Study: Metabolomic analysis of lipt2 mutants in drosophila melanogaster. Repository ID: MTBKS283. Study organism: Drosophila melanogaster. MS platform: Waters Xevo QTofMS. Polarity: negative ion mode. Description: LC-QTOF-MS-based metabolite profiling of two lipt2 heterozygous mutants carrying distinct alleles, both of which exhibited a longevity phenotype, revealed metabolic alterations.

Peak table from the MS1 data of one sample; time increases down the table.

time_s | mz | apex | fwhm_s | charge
306 | 171.069 | 3.0e0 | 6 | -
307 | 98.958 | 8.1e0 | 6 | -
307 | 101.029 | 8.1e0 | 9 | -
307 | 174.832 | 8.1e0 | 6 | -
308 | 218.008 | 1.0e1 | 13 | -
308 | 72.943 | 4.1e0 | 10 | -
308 | 184.061 | 2.0e0 | 10 | -
308 | 232.992 | 9.1e0 | 6 | -
308 | 118.915 | 7.1e0 | 7 | -
308 | 186.070 | 2.0e0 | 5 | -
310 | 142.020 | 1.3e1 | 6 | -
311 | 99.048 | 3.0e0 | 6 | -
312 | 555.141 | 8.1e0 | 4 | -
313 | 284.982 | 2.0e0 | 8 | -
315 | 299.005 | 6.5e0 | 10 | -
315 | 91.002 | 5.1e0 | 4 | -
316 | 244.964 | 9.3e0 | 5 | -
316 | 158.989 | 4.8e0 | 8 | -
317 | 102.961 | 4.1e0 | 5 | -
318 | 60.017 | 8.1e0 | 4 | -
319 | 89.024 | 9.1e0 | 6 | -
320 | 91.004 | 4.1e0 | 4 | -
320 | 671.084 | 1.0e1 | 3 | -
321 | 651.098 | 9.1e0 | 5 | -
321 | 228.994 | 7.3e0 | 6 | -
322 | 360.975 | 1.2e1 | 5 | -
323 | 170.829 | 5.1e0 | 8 | -
323 | 111.015 | 3.0e0 | 6 | -
324 | 101.025 | 4.1e0 | 7 | -
325 | 197.030 | 4.1e0 | 6 | -
325 | 172.829 | 6.1e0 | 6 | -
326 | 232.988 | 1.3e1 | 20 | -
327 | 726.007 | 1.1e1 | 5 | -
327 | 142.021 | 1.0e1 | 9 | -
327 | 243.968 | 3.0e0 | 6 | -
328 | 157.995 | 5.1e0 | 6 | -
329 | 169.050 | 1.3e1 | 9 | -
330 | 201.021 | 7.1e0 | 6 | -
331 | 170.834 | 8.1e0 | 6 | -
331 | 105.020 | 5.1e0 | 6 | -
332 | 611.144 | 5.1e0 | 3 | -
332 | 291.007 | 2.0e0 | 6 | -
332 | 138.978 | 2.0e0 | 4 | -
333 | 227.033 | 9.1e0 | 4 | -
334 | 128.029 | 3.0e0 | 4 | -
334 | 148.060 | 3.0e0 | 5 | -
334 | 72.942 | 4.1e0 | 9 | -
334 | 61.018 | 2.0e0 | 8 | -
335 | 87.041 | 7.6e0 | 3 | -
335 | 99.049 | 3.0e0 | 4 | -
335 | 368.090 | 3.0e0 | 6 | -
336 | 242.965 | 1.1e1 | 3 | -
336 | 60.018 | 1.2e1 | 4 | -
337 | 263.007 | 1.4e1 | 4 | -
337 | 158.991 | 7.1e0 | 12 | -
337 | 125.042 | 6.8e0 | 6 | -
337 | 118.914 | 5.1e0 | 4 | -
338 | 87.049 | 4.1e0 | 6 | -
341 | 218.009 | 1.1e1 | 6 | -
341 | 242.970 | 8.1e0 | 10 | -
341 | 288.992 | 1.4e1 | 6 | -
341 | 240.965 | 1.3e1 | 6 | -
341 | 184.982 | 8.1e0 | 6 | -
341 | 567.734 | 3.0e0 | 5 | -
342 | 128.956 | 3.0e0 | 5 | -
343 | 115.006 | 9.5e0 | 5 | -
343 | 89.028 | 6.1e0 | 11 | -
344 | 172.836 | 9.1e0 | 10 | -
345 | 232.987 | 1.1e1 | 7 | -
346 | 186.157 | 3.0e0 | 6 | -
346 | 162.895 | 5.1e0 | 6 | -
346 | 203.987 | 4.1e0 | 6 | -
346 | 103.043 | 3.0e0 | 3 | -
347 | 338.988 | 1.2e1 | 6 | -
347 | 102.998 | 4.1e0 | 6 | -
347 | 273.019 | 3.0e0 | 6 | -
348 | 170.836 | 1.3e1 | 5 | -
348 | 141.237 | 2.0e0 | 5 | -
351 | 218.009 | 1.2e1 | 6 | -
351 | 143.986 | 3.0e0 | 8 | -
352 | 284.988 | 3.0e0 | 8 | -
353 | 128.019 | 1.1e1 | 4 | -
353 | 208.997 | 3.0e0 | 4 | -
355 | 87.045 | 8.1e0 | 6 | -
355 | 169.053 | 1.0e1 | 5 | -
355 | 101.020 | 4.1e0 | 8 | -
355 | 70.945 | 4.1e0 | 11 | -
355 | 61.016 | 3.0e0 | 6 | -
356 | 132.946 | 3.0e0 | 4 | -
359 | 158.989 | 8.1e0 | 8 | -
359 | 113.996 | 2.0e0 | 12 | -
360 | 96.964 | 8.1e0 | 6 | -
362 | 188.973 | 1.2e1 | 14 | -
362 | 178.946 | 5.1e0 | 7 | -
362 | 145.075 | 3.0e0 | 6 | -
363 | 240.965 | 1.3e1 | 8 | -
364 | 155.071 | 7.1e0 | 4 | -
364 | 120.036 | 4.1e0 | 6 | -
364 | 60.016 | 7.2e0 | 5 | -
365 | 232.984 | 6.1e0 | 6 | -
365 | 102.955 | 5.1e0 | 4 | -
366 | 111.010 | 4.1e0 | 3 | -
367 | 89.025 | 7.3e0 | 18 | -
367 | 128.008 | 5.1e0 | 4 | -
367 | 170.838 | 4.1e0 | 8 | -
368 | 299.009 | 7.1e0 | 7 | -
368 | 87.042 | 5.8e0 | 8 | -
372 | 159.065 | 5.1e0 | 5 | -
373 | 91.003 | 5.1e0 | 17 | -
373 | 61.019 | 5.1e0 | 10 | -
376 | 191.024 | 6.5e0 | 4 | -
376 | 201.027 | 1.0e1 | 5 | -
377 | 169.047 | 6.1e0 | 5 | -
377 | 102.953 | 4.1e0 | 6 | -
380 | 99.047 | 4.1e0 | 2 | -
380 | 234.982 | 2.0e0 | 4 | -
381 | 89.024 | 7.0e0 | 4 | -
381 | 157.995 | 7.5e0 | 10 | -
381 | 270.979 | 4.1e0 | 5 | -
382 | 244.969 | 7.3e0 | 9 | -
382 | 299.016 | 6.1e0 | 8 | -
382 | 89.028 | 5.2e0 | 6 | -
383 | 223.021 | 3.0e0 | 13 | -
383 | 99.047 | 4.1e0 | 6 | -
385 | 87.042 | 3.0e0 | 6 | -
386 | 155.070 | 1.0e1 | 4 | -
386 | 188.969 | 1.0e1 | 10 | -
388 | 72.945 | 2.0e0 | 6 | -
389 | 228.958 | 3.0e0 | 4 | -
390 | 128.959 | 6.1e0 | 8 | -
390 | 142.498 | 2.0e0 | 6 | -
391 | 154.085 | 1.3e1 | 10 | -
392 | 218.007 | 1.1e1 | 15 | -
393 | 143.071 | 7.1e0 | 4 | -
394 | 158.992 | 1.0e1 | 16 | -
394 | 314.973 | 4.2e0 | 6 | -
395 | 138.016 | 8.6e0 | 6 | -
395 | 129.094 | 5.1e0 | 13 | -
395 | 179.064 | 3.0e0 | 6 | -
397 | 188.975 | 1.1e1 | 8 | -
397 | 121.034 | 4.1e0 | 6 | -
398 | 60.014 | 7.0e0 | 8 | -
398 | 116.969 | 5.1e0 | 6 | -
398 | 182.972 | 5.1e0 | 3 | -
398 | 105.022 | 4.1e0 | 8 | -
401 | 191.008 | 4.1e0 | 7 | -
402 | 104.957 | 3.0e0 | 13 | -
404 | 182.963 | 5.0e0 | 5 | -
405 | 142.017 | 1.3e1 | 8 | -
409 | 240.967 | 1.3e1 | 3 | -
410 | 129.091 | 1.4e1 | 21 | -
410 | 188.975 | 1.2e1 | 4 | -
410 | 128.957 | 8.1e0 | 6 | -
410 | 87.049 | 6.1e0 | 6 | -
410 | 244.969 | 5.4e0 | 7 | -
411 | 161.087 | 2.0e0 | 6 | -
413 | 242.970 | 8.1e0 | 9 | -
413 | 157.995 | 6.1e0 | 4 | -
415 | 188.972 | 1.3e1 | 10 | -
415 | 96.966 | 5.4e0 | 6 | -
415 | 99.046 | 5.1e0 | 11 | -
416 | 219.004 | 5.1e0 | 8 | -
416 | 60.020 | 8.0e0 | 9 | -
418 | 87.045 | 4.1e0 | 4 | -
418 | 218.008 | 1.1e1 | 16 | -
418 | 209.005 | 3.0e0 | 4 | -
420 | 128.960 | 1.3e1 | 6 | -
420 | 61.021 | 2.0e0 | 8 | -
421 | 89.021 | 6.1e0 | 8 | -
421 | 102.955 | 4.5e0 | 6 | -
423 | 218.003 | 8.1e0 | 3 | -
424 | 188.979 | 1.1e1 | 3 | -
427 | 244.962 | 7.1e0 | 10 | -
427 | 91.002 | 3.0e0 | 4 | -
427 | 128.001 | 3.0e0 | 4 | -
430 | 73.032 | 4.1e0 | 7 | -
432 | 128.962 | 9.1e0 | 10 | -
432 | 242.961 | 9.1e0 | 8 | -
434 | 142.022 | 1.4e1 | 9 | -
434 | 89.024 | 1.0e1 | 8 | -
434 | 116.974 | 4.1e0 | 6 | -
434 | 91.003 | 4.1e0 | 4 | -
437 | 157.995 | 5.1e0 | 4 | -
438 | 120.039 | 5.1e0 | 5 | -
440 | 299.011 | 7.1e0 | 4 | -
440 | 121.030 | 5.1e0 | 6 | -
441 | 102.961 | 5.1e0 | 2 | -
443 | 175.098 | 1.1e1 | 10 | -
444 | 158.992 | 1.0e1 | 5 | -
444 | 60.018 | 7.7e0 | 17 | -
446 | 175.101 | 1.0e1 | 7 | -
446 | 129.092 | 4.1e0 | 8 | -
446 | 284.982 | 2.0e0 | 5 | -
447 | 91.002 | 7.8e0 | 6 | -
448 | 112.089 | 2.0e0 | 6 | -
448 | 128.958 | 1.0e1 | 8 | -
448 | 201.027 | 1.0e1 | 8 | -
448 | 114.058 | 3.0e0 | 4 | -
449 | 102.954 | 5.1e0 | 8 | -
450 | 89.023 | 1.0e1 | 15 | -
